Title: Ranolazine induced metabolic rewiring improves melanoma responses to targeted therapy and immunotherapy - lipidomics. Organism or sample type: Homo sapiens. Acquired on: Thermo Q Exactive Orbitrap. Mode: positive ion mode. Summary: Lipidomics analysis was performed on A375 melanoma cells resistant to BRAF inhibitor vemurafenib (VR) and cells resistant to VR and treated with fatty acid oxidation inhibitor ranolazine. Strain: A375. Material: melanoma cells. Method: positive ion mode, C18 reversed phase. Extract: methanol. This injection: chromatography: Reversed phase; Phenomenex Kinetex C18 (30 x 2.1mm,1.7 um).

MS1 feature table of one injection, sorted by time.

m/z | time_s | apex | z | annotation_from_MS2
330.073 | 12 | 1.1e7 | - |
352.055 | 12 | 6.2e6 | - |
262.907 | 12 | 3.0e6 | - |
256.821 | 13 | 1.3e7 | - |
254.824 | 13 | 1.0e7 | - |
258.818 | 13 | 6.4e6 | - |
142.948 | 13 | 6.1e6 | - |
198.862 | 13 | 6.1e6 | - |
432.694 | 13 | 6.0e6 | - |
184.073 | 13 | 5.8e6 | - |
372.738 | 13 | 5.7e6 | - |
314.779 | 13 | 4.8e6 | - |
374.735 | 13 | 4.6e6 | - |
271.965 | 13 | 4.0e6 | - |
214.006 | 13 | 3.8e6 | - |
514.679 | 13 | 3.4e6 | - |
316.777 | 13 | 3.0e6 | - |
370.741 | 13 | 2.9e6 | - |
312.782 | 13 | 2.9e6 | - |
516.676 | 13 | 2.5e6 | - |
200.859 | 13 | 2.1e6 | - |
140.903 | 13 | 1.7e6 | - |
431.996 | 13 | 1.4e6 | - |
273.962 | 13 | 1.3e6 | - |
460.714 | 13 | 9.7e5 | - |
433.993 | 13 | 5.3e5 | - |
355.947 | 13 | 4.3e5 | - |
164.930 | 14 | 2.6e7 | - |
220.910 | 14 | 1.1e7 | - |
222.889 | 14 | 6.8e6 | - |
222.907 | 14 | 6.8e6 | - |
196.865 | 14 | 6.3e6 | - |
280.847 | 14 | 5.3e6 | - |
398.762 | 14 | 5.3e6 | - |
137.071 | 14 | 4.6e6 | 1 | C7H9N2O+
340.803 | 14 | 4.4e6 | - |
338.806 | 14 | 4.3e6 | - |
456.720 | 14 | 4.1e6 | - |
396.765 | 14 | 3.9e6 | - |
420.827 | 14 | 3.6e6 | - |
302.829 | 14 | 3.5e6 | - |
282.844 | 14 | 3.3e6 | - |
458.717 | 14 | 2.7e6 | - |
418.830 | 14 | 2.7e6 | - |
280.865 | 14 | 2.7e6 | - |
278.868 | 14 | 2.7e6 | - |
454.723 | 14 | 2.6e6 | - |
400.759 | 14 | 2.5e6 | - |
396.783 | 14 | 2.5e6 | - |
138.906 | 14 | 2.5e6 | - |
304.826 | 14 | 2.3e6 | - |
224.886 | 14 | 2.2e6 | - |
478.786 | 14 | 1.9e6 | - |
360.871 | 14 | 1.8e6 | - |
422.824 | 14 | 1.7e6 | - |
217.105 | 14 | 1.7e6 | - |
338.823 | 14 | 1.6e6 | - |
398.779 | 14 | 1.6e6 | - |
342.800 | 14 | 1.4e6 | - |
560.789 | 14 | 1.4e6 | - |
394.786 | 14 | 1.4e6 | - |
536.744 | 14 | 1.4e6 | - |
480.783 | 14 | 1.3e6 | - |
135.003 | 14 | 1.3e6 | - |
476.789 | 14 | 1.3e6 | - |
203.053 | 14 | 1.3e6 | - |
336.827 | 14 | 1.1e6 | - |
360.788 | 14 | 1.1e6 | - |
538.741 | 14 | 1.1e6 | - |
558.792 | 14 | 1.0e6 | - |
224.904 | 14 | 1.0e6 | - |
618.747 | 14 | 1.0e6 | - |
562.786 | 14 | 9.3e5 | - |
282.862 | 14 | 9.3e5 | - |
620.745 | 14 | 8.4e5 | - |
400.806 | 14 | 8.2e5 | - |
480.747 | 14 | 8.0e5 | - |
414.736 | 14 | 7.8e5 | - |
226.045 | 14 | 7.5e5 | - |
261.131 | 14 | 7.3e5 | - |
482.744 | 14 | 7.3e5 | - |
422.788 | 14 | 7.0e5 | - |
340.820 | 14 | 6.9e5 | - |
296.821 | 14 | 6.5e5 | - |
354.780 | 14 | 6.3e5 | - |
274.965 | 14 | 6.2e5 | - |
540.703 | 14 | 6.1e5 | - |
284.841 | 14 | 5.8e5 | - |
478.702 | 14 | 5.8e5 | - |
356.777 | 14 | 5.6e5 | - |
402.803 | 14 | 4.9e5 | - |
460.761 | 14 | 4.9e5 | - |
298.818 | 14 | 4.7e5 | - |
538.707 | 14 | 4.7e5 | - |
205.068 | 14 | 4.6e5 | - |
420.743 | 14 | 4.6e5 | - |
416.733 | 14 | 4.4e5 | - |
476.705 | 14 | 4.4e5 | - |
458.765 | 14 | 4.3e5 | - |
154.059 | 14 | 4.0e5 | - |
166.086 | 14 | 3.9e5 | - |
418.746 | 14 | 3.8e5 | - |
249.061 | 14 | 3.7e5 | - |
244.954 | 15 | 4.0e7 | 1 |
384.916 | 15 | 4.5e6 | - |
442.874 | 15 | 4.1e6 | - |
444.871 | 15 | 4.1e6 | - |
386.913 | 15 | 2.7e6 | - |
176.066 | 15 | 2.7e6 | - |
524.878 | 15 | 2.5e6 | - |
302.913 | 15 | 2.2e6 | - |
526.875 | 15 | 2.2e6 | - |
502.830 | 15 | 2.1e6 | - |
606.880 | 15 | 2.0e6 | - |
362.868 | 15 | 1.7e6 | - |
246.868 | 15 | 1.7e6 | - |
500.833 | 15 | 1.6e6 | - |
584.834 | 15 | 1.5e6 | - |
191.040 | 15 | 1.4e6 | - |
236.884 | 15 | 1.4e6 | - |
304.910 | 15 | 1.4e6 | - |
162.951 | 15 | 1.4e6 | - |
582.836 | 15 | 1.3e6 | - |
666.836 | 15 | 1.3e6 | - |
446.868 | 15 | 1.2e6 | - |
285.996 | 15 | 1.2e6 | - |
642.792 | 15 | 1.0e6 | - |
362.785 | 15 | 1.0e6 | - |
504.827 | 15 | 1.0e6 | - |
238.881 | 15 | 9.4e5 | - |
664.839 | 15 | 9.3e5 | - |
364.829 | 15 | 9.2e5 | - |
164.029 | 15 | 8.8e5 | - |
586.831 | 15 | 7.6e5 | - |
724.796 | 15 | 7.5e5 | - |
528.872 | 15 | 7.0e5 | - |
470.913 | 15 | 7.0e5 | - |
640.795 | 15 | 6.6e5 | - |
436.801 | 15 | 6.5e5 | - |
644.789 | 15 | 6.5e5 | - |
238.863 | 15 | 6.4e5 | - |
364.865 | 15 | 6.0e5 | - |
700.751 | 15 | 5.9e5 | - |
344.844 | 15 | 5.9e5 | - |
518.804 | 15 | 5.5e5 | - |
434.804 | 15 | 5.1e5 | - |
480.765 | 15 | 5.0e5 | - |
420.809 | 15 | 4.9e5 | - |
424.785 | 15 | 4.5e5 | - |
600.808 | 15 | 4.3e5 | - |
388.910 | 15 | 4.3e5 | - |
502.747 | 15 | 4.1e5 | - |
582.752 | 15 | 4.1e5 | - |
280.092 | 16 | 1.2e7 | - |
408.960 | 16 | 1.2e7 | 1 |
260.928 | 16 | 7.1e6 | - |
466.919 | 16 | 6.4e6 | 1 |
244.871 | 16 | 5.1e6 | - |
296.066 | 16 | 4.0e6 | - |
548.922 | 16 | 3.7e6 | - |
326.957 | 16 | 2.7e6 | - |
630.925 | 16 | 2.7e6 | - |
262.925 | 16 | 2.5e6 | - |
550.919 | 16 | 2.5e6 | - |
340.072 | 16 | 2.4e6 | - |
299.009 | 16 | 2.2e6 | - |
712.928 | 16 | 1.8e6 | - |
210.050 | 16 | 1.7e6 | - |
632.923 | 16 | 1.7e6 | - |
608.878 | 16 | 1.7e6 | - |
690.881 | 16 | 1.4e6 | - |
688.883 | 16 | 1.3e6 | - |
794.931 | 16 | 1.3e6 | - |
384.832 | 16 | 1.2e6 | - |
298.025 | 16 | 1.2e6 | - |
714.925 | 16 | 1.2e6 | - |
770.887 | 16 | 1.0e6 | - |
772.884 | 16 | 1.0e6 | - |
328.954 | 16 | 9.9e5 | - |
748.840 | 16 | 8.7e5 | - |
564.896 | 16 | 8.7e5 | - |
458.849 | 16 | 8.0e5 | - |
484.890 | 16 | 8.0e5 | - |
400.890 | 16 | 7.7e5 | - |
176.041 | 16 | 7.5e5 | - |
630.841 | 16 | 7.4e5 | - |
796.928 | 16 | 7.3e5 | - |
328.035 | 16 | 7.1e5 | - |
460.845 | 16 | 7.0e5 | - |
162.050 | 16 | 6.9e5 | - |
386.829 | 16 | 6.4e5 | - |
444.854 | 16 | 6.3e5 | - |
830.842 | 16 | 6.1e5 | - |
606.797 | 16 | 6.1e5 | - |
402.887 | 16 | 5.9e5 | - |
524.794 | 16 | 5.8e5 | - |
584.750 | 16 | 5.7e5 | - |
608.795 | 16 | 5.5e5 | - |
542.849 | 16 | 5.4e5 | - |
540.851 | 16 | 5.4e5 | - |
624.853 | 16 | 5.4e5 | - |
526.791 | 16 | 5.2e5 | - |
526.857 | 16 | 5.2e5 | - |
316.028 | 16 | 5.1e5 | - |
134.019 | 16 | 5.0e5 | - |
622.854 | 16 | 4.5e5 | - |
502.812 | 16 | 4.1e5 | - |
504.809 | 16 | 3.8e5 | - |
200.041 | 16 | 3.8e5 | - |
268.998 | 18 | 1.3e8 | 1 |
186.995 | 18 | 4.4e7 | 1 |
433.005 | 18 | 3.7e7 | 1 |
515.008 | 18 | 2.6e7 | 1 |
351.002 | 18 | 1.8e7 | 1 |
284.972 | 18 | 1.4e7 | 1 |
597.011 | 18 | 1.2e7 | 1 |
490.963 | 18 | 1.2e7 | 1 |
572.966 | 18 | 6.6e6 | 1 |
679.014 | 18 | 5.8e6 | 1 |
448.979 | 18 | 5.4e6 | 1 |
350.918 | 18 | 4.4e6 | - |
654.969 | 18 | 4.3e6 | 1 |
202.969 | 18 | 3.8e6 | - |
326.874 | 18 | 3.7e6 | - |
530.982 | 18 | 3.6e6 | 1 |
761.017 | 18 | 3.0e6 | - |
366.976 | 18 | 3.0e6 | - |
736.972 | 18 | 2.6e6 | - |
180.904 | 18 | 2.4e6 | - |
246.933 | 18 | 2.4e6 | - |
424.934 | 18 | 2.2e6 | - |
506.937 | 18 | 2.0e6 | - |
310.040 | 18 | 1.9e6 | - |
843.020 | 18 | 1.6e6 | - |
408.877 | 18 | 1.6e6 | - |
342.848 | 18 | 1.6e6 | - |
612.984 | 18 | 1.5e6 | - |
226.988 | 18 | 1.5e6 | - |
818.975 | 18 | 1.4e6 | - |
588.940 | 18 | 1.3e6 | - |
572.883 | 18 | 1.2e6 | - |
482.893 | 18 | 1.2e6 | - |
254.983 | 18 | 1.2e6 | - |
492.942 | 18 | 1.1e6 | - |
306.871 | 18 | 1.1e6 | - |
328.871 | 18 | 1.0e6 | - |
670.943 | 18 | 1.0e6 | - |
654.886 | 18 | 1.0e6 | - |
468.898 | 18 | 9.7e5 | - |
738.970 | 18 | 9.5e5 | - |
466.835 | 18 | 8.6e5 | - |
548.839 | 18 | 8.5e5 | - |
694.987 | 18 | 8.2e5 | - |
508.934 | 18 | 8.1e5 | - |
678.931 | 18 | 7.9e5 | - |
392.043 | 18 | 7.3e5 | - |
426.931 | 18 | 7.3e5 | - |
366.892 | 18 | 7.2e5 | - |
304.892 | 18 | 6.6e5 | - |
276.902 | 18 | 6.5e5 | - |
646.899 | 18 | 6.4e5 | - |
550.901 | 18 | 6.2e5 | - |
296.009 | 18 | 6.2e5 | - |
925.022 | 18 | 6.2e5 | - |
318.803 | 18 | 6.1e5 | - |
566.893 | 18 | 6.1e5 | - |
300.946 | 18 | 6.1e5 | - |
900.978 | 18 | 5.9e5 | - |
468.833 | 18 | 5.8e5 | - |
760.934 | 18 | 5.6e5 | - |
736.889 | 18 | 5.4e5 | - |
342.931 | 18 | 5.3e5 | - |
550.836 | 18 | 5.2e5 | - |
204.923 | 18 | 5.2e5 | - |
410.873 | 18 | 5.1e5 | - |
776.990 | 18 | 5.1e5 | - |
418.989 | 18 | 5.0e5 | - |
632.839 | 18 | 5.0e5 | - |
320.800 | 18 | 4.9e5 | - |
820.973 | 18 | 4.8e5 | - |
446.851 | 18 | 4.7e5 | - |
590.939 | 18 | 4.7e5 | - |
231.649 | 18 | 4.4e5 | - |
492.877 | 18 | 4.1e5 | - |
574.945 | 18 | 4.0e5 | - |
574.881 | 18 | 3.9e5 | - |
381.131 | 19 | 1.8e8 | 1 |
206.055 | 19 | 2.2e6 | - |
292.959 | 19 | 1.3e6 | - |
228.037 | 19 | 1.3e6 | - |
328.936 | 19 | 1.1e6 | - |
146.019 | 19 | 9.9e5 | - |
512.262 | 19 | 8.3e5 | - |
128.954 | 19 | 8.1e5 | - |
260.845 | 19 | 7.7e5 | - |
485.116 | 19 | 6.6e5 | - |
374.962 | 19 | 5.1e5 | - |
168.964 | 19 | 4.0e5 | - |
397.105 | 20 | 2.8e8 | 1 |
755.246 | 20 | 1.0e7 | 1 |
739.272 | 20 | 8.7e6 | 1 |
341.138 | 20 | 6.5e6 | 1 | C20H21O5+
253.107 | 20 | 6.1e6 | 1 | C13H17O5+
463.134 | 20 | 2.8e6 | 1 |
498.246 | 20 | 1.1e6 | - |
439.089 | 20 | 1.1e6 | - |
249.076 | 20 | 9.7e5 | - |
127.923 | 20 | 6.0e5 | - |
403.112 | 20 | 5.5e5 | - |
501.089 | 20 | 4.1e5 | - |
359.149 | 21 | 1.3e8 | 1 | C20H23O6+
376.175 | 21 | 5.3e7 | 1 | C20H26NO6+
267.086 | 21 | 2.8e6 | 1 | C13H15O6+
251.091 | 21 | 2.4e6 | 1 | C13H15O5+
381.111 | 21 | 9.1e5 | - |
326.014 | 21 | 3.8e5 | - |
417.202 | 22 | 6.5e7 | 1 |
301.141 | 22 | 1.1e6 | - |
446.253 | 24 | 1.5e6 | 1 |
404.207 | 24 | 8.7e5 | 1 |
390.191 | 24 | 6.1e5 | 1 | C21H28NO6+
432.239 | 24 | 4.7e5 | - |
565.367 | 25 | 4.3e5 | 1 |
587.349 | 25 | 4.1e5 | - |
154.120 | 32 | 6.9e5 | 1 |
140.105 | 32 | 6.8e5 | 1 |
228.269 | 38 | 2.6e6 | 1 |
505.234 | 58 | 8.3e5 | 1 |
256.300 | 66 | 2.5e6 | 1 |
355.285 | 83 | 1.9e6 | 1 | C21H39O4+
373.296 | 83 | 3.8e5 | 1 |
282.280 | 87 | 1.1e6 | 1 |
300.290 | 87 | 5.6e5 | 1 |
496.341 | 90 | 2.1e6 | 1 | LPC 16:0, C24H50NO7P [M+H]+
284.332 | 90 | 4.3e5 | 1 |
454.294 | 92 | 4.0e5 | 1 | LPE 16:0, C21H44NO7P [M+H]+
522.356 | 95 | 9.0e5 | 1 | LPC 18:1, C26H52NO7P [M+H]+
325.235 | 97 | 2.0e6 | 1 |
285.243 | 97 | 1.5e6 | 1 |
303.253 | 97 | 9.5e5 | - | MG 14:0, C17H34O4 [M+H]+
480.310 | 97 | 6.2e5 | 1 | LPE 18:1, C23H46NO7P [M+H]+
422.312 | 99 | 8.9e5 | 1 |
438.299 | 101 | 8.5e5 | 1 |
524.372 | 108 | 1.3e6 | 1 | LPC 18:0, C26H54NO7P [M+H]+
482.325 | 110 | 1.9e6 | 1 |
508.377 | 114 | 5.0e5 | 1 |
353.266 | 116 | 1.6e8 | 1 |
313.274 | 116 | 8.8e7 | 1 | C19H37O3+
331.284 | 116 | 5.9e7 | 1 |
683.543 | 116 | 1.1e7 | 1 |
348.311 | 116 | 1.0e7 | 1 |
369.240 | 116 | 5.4e6 | 1 |
727.601 | 116 | 5.1e6 | 1 |
239.237 | 116 | 4.0e6 | 1 | C16H31O+
257.248 | 116 | 2.6e6 | 1 |
691.530 | 116 | 2.6e6 | 1 |
299.295 | 116 | 1.8e6 | 1 |
317.305 | 116 | 1.8e6 | 1 |
686.575 | 116 | 1.4e6 | 1 |
126.238 | 116 | 1.4e6 | - |
726.604 | 116 | 1.2e6 | - |
515.396 | 116 | 6.9e5 | 2 |
690.533 | 116 | 6.4e5 | - |
221.227 | 116 | 5.8e5 | - |
159.742 | 116 | 5.5e5 | - |
707.504 | 116 | 4.6e5 | 1 |
184.074 | 116 | 4.4e5 | - | C5H15NO4P+
142.426 | 116 | 4.2e5 | - |
466.330 | 117 | 9.5e5 | 1 |
379.282 | 122 | 1.3e6 | 1 |
357.300 | 122 | 5.7e5 | 1 | C21H41O4+
339.290 | 122 | 3.8e5 | - | C21H39O3+
367.282 | 124 | 7.2e5 | - |
354.285 | 126 | 5.8e5 | - |
444.380 | 127 | 6.8e5 | 1 |
755.632 | 129 | 8.3e5 | 1 |
711.575 | 129 | 6.0e5 | 1 |
381.298 | 131 | 1.3e8 | 1 |
359.316 | 131 | 4.3e7 | 1 |
341.305 | 131 | 4.1e7 | 1 | C21H41O3+
376.342 | 131 | 9.3e6 | 1 | MG 18:0, C21H42O4 [M+NH4]+
739.606 | 131 | 9.2e6 | 1 |
397.272 | 131 | 5.8e6 | 1 |
249.254 | 131 | 4.1e6 | 1 |
235.238 | 131 | 2.9e6 | 1 |
263.269 | 131 | 2.2e6 | 1 |
627.401 | 131 | 1.5e6 | 1 |
401.341 | 131 | 1.4e6 | 1 |
345.337 | 131 | 1.3e6 | 1 |
149.024 | 131 | 1.2e6 | - |
327.326 | 131 | 1.2e6 | 1 | C21H43O2+
494.361 | 131 | 6.9e5 | 1 |
586.375 | 131 | 3.9e5 | - |
557.443 | 131 | 3.9e5 | - |
783.664 | 132 | 3.4e6 | 1 |
267.268 | 132 | 2.4e6 | 1 | C18H35O+
747.592 | 132 | 1.8e6 | 1 |
285.279 | 132 | 1.6e6 | 1 | C18H37O2+
742.639 | 132 | 8.1e5 | 1 |
782.667 | 132 | 7.8e5 | - |
